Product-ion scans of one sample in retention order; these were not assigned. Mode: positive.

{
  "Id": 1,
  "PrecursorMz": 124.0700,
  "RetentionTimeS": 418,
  "peakList": [[124.070, 100], [82.043, 19], [97.058, 14], [107.042, 11], [94.050, 10], [84.041, 9], [90.917, 8], [95.044, 8], [83.040, 6], [121.071, 6], [122.082, 5]]
}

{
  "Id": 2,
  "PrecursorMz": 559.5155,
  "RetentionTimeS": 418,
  "peakList": [[559.513, 100], [357.139, 29], [226.941, 27], [158.952, 20], [216.911, 11], [242.910, 11], [128.945, 10], [284.804, 9], [556.483, 8], [320.856, 8], [157.047, 8], [436.205, 7], [328.287, 7], [479.247, 7], [155.066, 7], [90.960, 7], [148.923, 7], [437.262, 7], [557.972, 7], [542.225, 6], [556.526, 6], [312.288, 6], [511.437, 6], [232.099, 6], [388.280, 6], [479.311, 6], [362.920, 6], [557.448, 6]]
}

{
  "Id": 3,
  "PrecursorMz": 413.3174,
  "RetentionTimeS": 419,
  "peakList": [[413.314, 100], [119.072, 20], [153.112, 11], [189.005, 11], [184.875, 11], [185.876, 9], [271.005, 8], [331.183, 7], [371.164, 7], [187.209, 7], [411.197, 7]]
}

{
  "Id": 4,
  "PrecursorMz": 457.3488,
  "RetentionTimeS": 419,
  "peakList": [[457.346, 100], [184.875, 19], [181.109, 9], [185.876, 7], [316.165, 7], [455.273, 7], [83.042, 6], [119.070, 6], [256.253, 6], [81.053, 5], [325.148, 5], [123.025, 5], [335.191, 5], [95.068, 5], [134.041, 5], [98.090, 4], [182.869, 4], [320.852, 4], [250.870, 4], [261.125, 4], [313.260, 4], [182.956, 4], [399.247, 4], [252.953, 3], [305.161, 3], [185.214, 3], [394.300, 3], [320.180, 2]]
}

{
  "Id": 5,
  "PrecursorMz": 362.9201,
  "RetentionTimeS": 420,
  "peakList": [[90.958, 100], [158.950, 22], [226.941, 18], [219.093, 3], [123.101, 2], [197.117, 2], [158.925, 2], [284.285, 2], [182.883, 2], [319.155, 2], [307.171, 2], [210.999, 2], [92.960, 1], [108.970, 1], [169.114, 1], [237.101, 1], [347.162, 1], [165.028, 1], [275.150, 1], [250.096, 1], [360.360, 1]]
}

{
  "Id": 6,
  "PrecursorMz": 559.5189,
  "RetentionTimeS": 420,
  "peakList": [[559.513, 100], [158.946, 12], [226.942, 12], [357.143, 12], [311.280, 8], [557.435, 8], [265.092, 7], [471.423, 6], [359.207, 6], [228.962, 6], [283.248, 6], [268.213, 6], [525.297, 5], [312.221, 5], [529.301, 5], [369.245, 5], [283.279, 5], [557.940, 5], [352.906, 4], [330.880, 4], [363.223, 4], [200.935, 4], [284.260, 4], [447.335, 4], [485.354, 4], [515.202, 4], [288.833, 4], [296.899, 4]]
}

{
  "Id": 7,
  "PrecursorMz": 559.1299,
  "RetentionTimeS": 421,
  "peakList": [[559.131, 100], [226.942, 22], [158.948, 18], [311.289, 16], [283.256, 14], [128.937, 10], [284.808, 10], [312.289, 8], [90.958, 8], [200.937, 7], [175.019, 5], [83.041, 5], [427.211, 4], [124.966, 4], [277.171, 4], [319.188, 4], [80.927, 4], [356.064, 4], [252.867, 4], [245.100, 4], [481.313, 4], [223.047, 4], [174.940, 4], [286.088, 4], [203.049, 4], [288.146, 3], [219.125, 3], [287.152, 3]]
}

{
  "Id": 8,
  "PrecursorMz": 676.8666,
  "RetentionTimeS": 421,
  "peakList": [[200.941, 100], [336.919, 23], [226.938, 9], [158.948, 7], [335.210, 3], [607.324, 3], [437.192, 3], [404.888, 3], [416.208, 3], [674.299, 3], [90.952, 2], [249.163, 2], [606.468, 2], [212.132, 2], [265.886, 2], [327.223, 2], [408.194, 2], [615.573, 2], [674.079, 2], [456.823, 2], [472.899, 2], [317.202, 2], [237.099, 2], [395.325, 2], [456.219, 2], [523.375, 2], [673.447, 2], [612.519, 2]]
}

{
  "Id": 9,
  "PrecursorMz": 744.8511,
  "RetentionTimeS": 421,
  "peakList": [[200.941, 100], [336.919, 52], [226.939, 23], [404.909, 20], [268.932, 16], [158.951, 14], [472.899, 8], [265.922, 6], [83.037, 6], [242.930, 6], [90.956, 5], [211.022, 5], [200.975, 5], [200.912, 4], [411.175, 4], [675.269, 4], [675.498, 4], [337.938, 4], [378.915, 4], [231.026, 4], [742.382, 4], [448.301, 4], [404.867, 4], [270.980, 4], [399.181, 3], [473.292, 3], [677.466, 3], [406.882, 3]]
}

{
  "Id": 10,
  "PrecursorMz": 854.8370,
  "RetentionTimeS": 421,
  "peakList": [[378.912, 100], [310.922, 64], [200.941, 57], [514.884, 47], [446.899, 47], [174.937, 42], [226.944, 41], [851.572, 33], [336.923, 29], [447.896, 21], [90.956, 18], [582.875, 17], [852.595, 16], [242.930, 16], [294.932, 12], [330.125, 11], [520.233, 11], [375.055, 9], [669.160, 9], [264.925, 9], [405.913, 9], [470.867, 9], [605.984, 9], [353.272, 9], [794.607, 9], [201.945, 8], [161.119, 8], [380.898, 8]]
}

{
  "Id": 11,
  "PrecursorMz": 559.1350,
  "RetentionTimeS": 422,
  "peakList": [[559.135, 100], [80.929, 6], [226.944, 6], [311.291, 5], [218.907, 5], [158.950, 5], [90.958, 4], [557.447, 4], [355.160, 3], [357.140, 3], [123.028, 3], [287.006, 3], [216.920, 3], [128.941, 3], [270.964, 3], [200.937, 3], [302.217, 3], [301.207, 3], [495.739, 2], [422.953, 2], [555.399, 2], [223.054, 2], [275.152, 2], [257.105, 2], [284.263, 2], [408.217, 2], [205.142, 2], [284.803, 2]]
}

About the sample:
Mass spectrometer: maXis
Preparation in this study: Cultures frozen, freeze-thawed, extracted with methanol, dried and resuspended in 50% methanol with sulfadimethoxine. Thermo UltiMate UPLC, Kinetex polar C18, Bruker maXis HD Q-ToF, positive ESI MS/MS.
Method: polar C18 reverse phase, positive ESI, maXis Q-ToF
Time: 72 h anaerobic incubation
Strain: Parvimonas micra CC57A
Run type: medium control
Medium: reinforced clostridial medium with bile salts
Extract: methanol
Data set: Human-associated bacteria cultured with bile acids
